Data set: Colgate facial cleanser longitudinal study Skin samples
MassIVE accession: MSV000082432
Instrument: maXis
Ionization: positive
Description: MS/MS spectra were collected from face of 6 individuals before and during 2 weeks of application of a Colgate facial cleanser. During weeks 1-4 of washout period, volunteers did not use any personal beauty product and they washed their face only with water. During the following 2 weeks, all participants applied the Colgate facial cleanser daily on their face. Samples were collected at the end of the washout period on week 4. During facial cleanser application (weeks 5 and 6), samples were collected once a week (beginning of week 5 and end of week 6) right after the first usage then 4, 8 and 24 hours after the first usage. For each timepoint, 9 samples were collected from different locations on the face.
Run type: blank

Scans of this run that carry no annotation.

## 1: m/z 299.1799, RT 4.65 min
mass:
107.0506,127.1128,137.1227,139.1426,142.9113,165.0763,191.1040,239.0996,239.2347,247.2436,257.2427,263.1545,275.2520,297.1678,297.2119,299.1828
Abundance:
10.4,8.7,3.5,8.9,2.8,9.3,12.8,2.0,12.7,8.6,16.4,4.0,9.3,6.6,11.8,100.0

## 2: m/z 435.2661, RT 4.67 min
mass:
135.0835,161.0874,177.0398,182.0751,195.1039,211.1185,227.1352,229.1403,237.0174,241.1447,249.1493,276.0627,301.1768,303.1514,332.1997,335.1830,336.2021,361.2005,370.2355,375.2521,381.2603,383.1677,391.2554,433.2477,435.2714
Abundance:
13.7,14.6,7.8,3.8,9.9,11.6,15.2,10.1,8.4,10.1,7.2,11.0,10.3,3.6,11.4,8.2,8.6,6.3,13.7,20.0,8.0,5.7,16.0,20.5,100.0

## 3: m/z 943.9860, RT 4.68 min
mass:
141.8303,173.0548,191.0717,196.0978,201.0570,261.0716,269.1630,285.1313,293.2049,328.1224,341.1486,371.0509,385.6808,431.1331,469.1241,499.2443,569.3007,611.2219,640.1658,650.9349,689.3455,708.8618,763.1058,894.9424,940.4170,940.5247,943.9966
Abundance:
7.8,14.3,17.8,33.9,26.5,20.0,20.4,17.8,17.0,11.7,10.9,17.0,7.8,21.7,13.5,21.3,22.2,16.5,13.5,18.7,12.2,16.1,13.9,11.7,16.1,16.1,100.0

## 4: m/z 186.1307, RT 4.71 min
mass:
97.9683,127.0911,141.9550,143.9988,146.9585,163.0048,163.1155,164.1154,169.1284,177.0098,181.1257,186.1328
Abundance:
34.4,35.3,16.1,19.3,26.1,23.4,24.8,35.8,22.0,23.9,26.1,100.0

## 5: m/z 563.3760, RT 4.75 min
mass:
137.0545,169.0789,196.0183,209.1484,220.1539,228.1330,239.1002,263.0791,287.1595,295.1052,306.1136,347.1851,355.2308,356.1838,371.1573,372.2461,379.1353,399.2362,447.2580,482.2935,485.0318,505.3349,508.3383,521.1604,525.3426,527.3535,561.3240,563.3702
Abundance:
17.5,12.4,13.6,13.9,13.4,12.6,17.3,12.2,16.1,17.3,11.9,19.9,11.7,11.7,11.7,14.4,12.4,11.7,12.9,13.1,13.1,13.4,11.9,15.6,12.9,17.8,27.5,100.0

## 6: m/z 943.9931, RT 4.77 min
mass:
153.8989,187.0738,191.0601,191.1113,193.0725,240.1294,247.1177,289.1107,303.1207,306.0839,308.0946,310.2196,313.9421,325.1365,328.1122,420.2289,433.2582,451.9023,475.2845,504.2827,565.1245,586.1737,637.1309,655.2568,661.3935,861.1466,926.9769,943.9890
Abundance:
5.5,16.9,12.7,16.9,4.5,12.4,4.5,12.2,9.2,16.6,9.9,8.4,4.7,13.6,12.7,10.2,13.1,14.4,20.3,13.6,5.7,8.2,7.9,5.0,10.4,8.2,9.7,100.0

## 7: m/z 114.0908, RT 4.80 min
mass:
113.1077,113.9649,114.0527,114.0665,114.0892
Abundance:
25.4,50.6,14.5,16.6,100.0

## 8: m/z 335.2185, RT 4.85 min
mass:
115.9579,132.1070,137.1350,172.0296,179.1238,273.7592,275.0870,291.2531,293.2445,313.2040,318.1533,331.2248,335.2163
Abundance:
9.7,14.7,14.5,13.6,9.2,3.1,11.9,2.9,5.9,13.3,10.0,12.4,100.0

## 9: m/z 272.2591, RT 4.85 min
mass:
97.0666,97.1327,133.0983,169.0836,198.0760,219.0620,255.2469
Abundance:
100.0,16.2,54.4,98.6,80.9,83.8,72.1

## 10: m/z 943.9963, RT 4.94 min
mass:
173.1307,177.0567,178.0585,201.0659,204.0855,347.1540,353.2266,383.1067,407.0800,468.1842,482.2388,483.1137,491.3193,525.0468,557.2768,561.3482,591.3120,634.2822,639.1707,641.2910,641.3826,654.3486,754.4731,772.0088,836.9923,905.2440,931.8668,943.9978
Abundance:
9.8,10.5,13.1,10.3,9.1,14.8,8.7,8.2,9.8,11.2,8.7,9.6,13.6,10.5,12.4,11.5,9.4,10.8,11.0,11.2,13.6,16.4,8.2,12.4,13.4,11.7,8.7,100.0

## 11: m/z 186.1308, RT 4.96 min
mass:
114.9675,143.9959,145.1010,163.1134,163.9407,164.1214,165.1150,169.0808,170.0509,181.1192,181.9505
Abundance:
31.0,22.0,14.7,100.0,34.1,27.1,28.0,4.7,18.1,62.1,22.8

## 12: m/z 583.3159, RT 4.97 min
mass:
97.1002,211.0961,213.1151,214.1146,228.1419,250.1025,287.0764,295.1191,295.1541,304.1118,309.1965,370.2780,409.2235,410.2232,423.1877,423.2165,452.2425,474.2447,509.3504,521.1782,522.9965,527.2996,542.2600,549.3131,561.5363,563.3448,565.3818,581.2827
Abundance:
47.5,42.5,83.3,33.3,41.7,46.7,36.7,40.8,39.2,51.7,44.2,34.2,100.0,47.5,35.0,57.5,39.2,32.5,39.2,37.5,47.5,34.2,38.3,35.0,44.2,36.7,36.7,91.6

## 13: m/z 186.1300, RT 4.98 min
mass:
99.0548,127.0927,143.9969,145.1003,162.1380,163.1131,164.1097,165.1441,167.0142,170.8935,171.0645,173.9112,180.1134,181.1256,186.1325
Abundance:
18.9,18.9,22.2,18.0,16.9,80.2,22.2,5.3,15.1,8.0,14.5,3.5,17.2,60.4,100.0

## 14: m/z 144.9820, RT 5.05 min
mass:
121.9651,144.9829
Abundance:
100.0,36.4

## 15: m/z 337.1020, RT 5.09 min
mass:
166.0927,177.1550,181.0910,213.1126,253.1731,258.1101,272.9765,276.1982,277.0917,292.2278,293.2009,297.0753,303.1197,312.1812,321.2410,335.1781,335.2181,337.0978
Abundance:
8.9,10.3,14.8,9.3,11.9,7.1,9.1,11.9,7.5,15.0,4.9,6.5,7.7,8.3,7.1,9.3,39.5,100.0

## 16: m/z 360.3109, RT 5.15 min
mass:
95.0822,166.0884,173.1285,250.0828,283.2623,287.1618,294.2958,295.0833,303.1549,307.1833,321.1115,341.1826,343.2201,344.2108,345.1347,360.3155
Abundance:
12.1,3.2,6.6,4.6,6.1,6.6,3.6,10.0,2.7,6.1,5.6,5.1,3.8,1.6,3.0,100.0

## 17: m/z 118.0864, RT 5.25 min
mass:
118.0840,118.1226
Abundance:
100.0,14.4

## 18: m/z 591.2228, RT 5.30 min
mass:
105.0721,137.0652,139.0750,153.0897,163.0719,171.0768,175.0773,177.0536,189.0912,190.0929,203.1116,240.9454,245.0686,247.0651,248.0599,260.1326,268.1675,286.1822,319.1577,335.2231,393.2083,415.0240,445.2297,499.2551,550.2355,555.1804,561.4180,589.4110
Abundance:
21.7,20.3,21.0,26.8,34.2,21.0,17.3,17.3,32.2,19.0,19.3,22.7,19.7,100.0,19.3,18.0,19.0,23.4,19.3,41.7,15.9,22.4,18.6,21.0,20.3,22.0,22.7,17.6

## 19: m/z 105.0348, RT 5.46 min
mass:
86.9593,105.0369
Abundance:
24.7,100.0

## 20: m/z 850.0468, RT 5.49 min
mass:
125.1010,153.1051,175.9791,186.1225,193.1255,228.1331,228.1655,229.9202,285.1800,317.2014,317.9343,319.9341,391.1367,437.1937,452.9605,489.9971,543.9531,583.9647,611.3077,655.9644,675.9854,720.3447,807.9949,808.9938,813.4650,847.4633,848.4695,850.0546
Abundance:
7.5,5.5,6.3,6.5,8.9,6.9,8.5,6.9,8.8,5.8,6.7,6.3,7.7,8.1,8.0,6.0,13.2,5.7,5.7,6.7,25.8,5.6,100.0,11.1,6.0,8.0,7.0,31.9

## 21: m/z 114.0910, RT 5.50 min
mass:
86.0630,90.4882,114.0929
Abundance:
22.0,5.4,100.0

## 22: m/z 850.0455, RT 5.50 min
mass:
155.9814,159.1116,171.0915,184.0753,236.9649,237.9399,245.1270,245.9388,274.0945,297.9330,335.1978,347.1635,389.9966,431.9527,446.2308,477.3609,495.0109,543.9511,547.3265,583.9733,655.9826,675.9746,677.0106,807.9979,808.9678,809.0134,846.4697,847.4225
Abundance:
6.0,6.1,5.3,5.2,10.8,5.9,5.5,7.6,5.1,7.6,7.6,5.7,5.5,11.6,6.9,5.1,6.7,12.7,7.6,7.8,6.8,10.6,5.2,100.0,10.6,8.9,7.3,5.0

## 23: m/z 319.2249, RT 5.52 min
mass:
93.0746,123.1146,139.1513,191.1022,195.1067,227.1244,259.0720,271.2562,281.2472,283.0452,283.2680,299.2659,301.2571,303.2887,317.1493,319.2229
Abundance:
5.0,9.8,8.0,7.9,5.8,7.3,7.9,4.1,7.2,9.2,7.9,4.4,1.9,7.6,4.4,100.0

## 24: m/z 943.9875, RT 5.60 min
mass:
159.1143,207.1285,216.1436,242.1281,258.9476,288.1947,313.0382,319.9214,339.1706,356.2111,370.2028,399.2108,406.2143,411.1981,427.1157,482.0930,566.0516,619.3513,631.3066,661.4812,675.4381,715.3093,719.1914,737.4169,791.1899,809.9697,887.4283,943.9923
Abundance:
12.1,9.5,12.3,13.3,13.0,9.5,12.8,9.3,8.6,7.0,8.8,7.0,11.2,8.6,10.7,15.1,7.0,8.1,6.3,7.0,10.5,11.2,7.0,16.1,7.2,11.2,6.7,100.0

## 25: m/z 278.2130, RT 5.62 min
mass:
121.0611,153.0644,165.0528,166.0858,167.0353,199.1763,218.1487,221.1209,222.1175,232.1085,245.0448,260.1738,261.0798,261.1873,278.2107
Abundance:
15.4,20.9,12.2,4.9,20.3,15.4,14.1,16.3,13.5,18.4,14.1,13.8,5.4,10.6,100.0

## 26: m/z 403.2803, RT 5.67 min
mass:
114.0952,169.0355,181.1201,197.0696,269.1011,300.3554,319.9240,333.9589,347.1804,360.8827,362.9426,385.2769,385.8857,401.2810,403.2819
Abundance:
14.8,6.1,7.9,6.2,9.5,3.0,13.3,5.3,6.4,6.7,4.9,9.7,6.2,16.9,100.0

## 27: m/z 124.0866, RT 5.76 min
mass:
123.2581,123.9628,124.0369,124.0864
Abundance:
5.3,17.6,17.9,100.0

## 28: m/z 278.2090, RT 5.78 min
mass:
121.0981,123.1185,139.1786,163.1109,166.0861,169.0849,177.8269,179.1402,205.1037,207.1136,218.1056,234.1404,241.0136,260.1331,278.2094
Abundance:
14.1,14.9,4.7,11.5,15.4,9.7,3.9,10.5,15.7,18.3,11.3,12.3,17.0,12.3,100.0

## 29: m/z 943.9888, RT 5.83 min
mass:
96.9233,167.0399,220.0665,245.1484,247.1673,275.1902,280.0585,286.9776,293.0635,326.1093,333.1642,339.1280,343.1031,425.2094,481.1524,495.2486,507.1953,518.3904,559.0076,581.4037,587.2766,608.3073,641.3317,650.0724,653.4500,739.2446,751.4117,943.9934
Abundance:
23.6,15.9,19.9,23.6,22.8,16.3,26.8,20.7,19.5,17.1,26.4,20.7,16.7,19.1,19.1,21.1,15.0,21.9,21.9,15.9,17.9,17.5,19.5,25.2,27.6,16.3,16.3,100.0

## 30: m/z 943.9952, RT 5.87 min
mass:
171.1144,175.1334,177.0475,195.0675,233.0746,233.1008,307.1888,341.1703,351.2090,360.8170,427.2295,463.1682,470.3243,484.8875,485.2528,514.2281,525.2551,585.1425,615.5403,618.0782,625.2764,650.3878,650.9339,671.3159,690.3138,877.5145,928.4208,941.4133
Abundance:
30.8,100.0,37.0,24.0,35.6,19.9,17.8,26.7,28.8,29.5,22.6,23.3,28.1,32.9,16.4,30.8,22.6,21.2,23.3,17.8,15.7,43.8,30.1,27.4,32.9,34.2,23.3,19.9
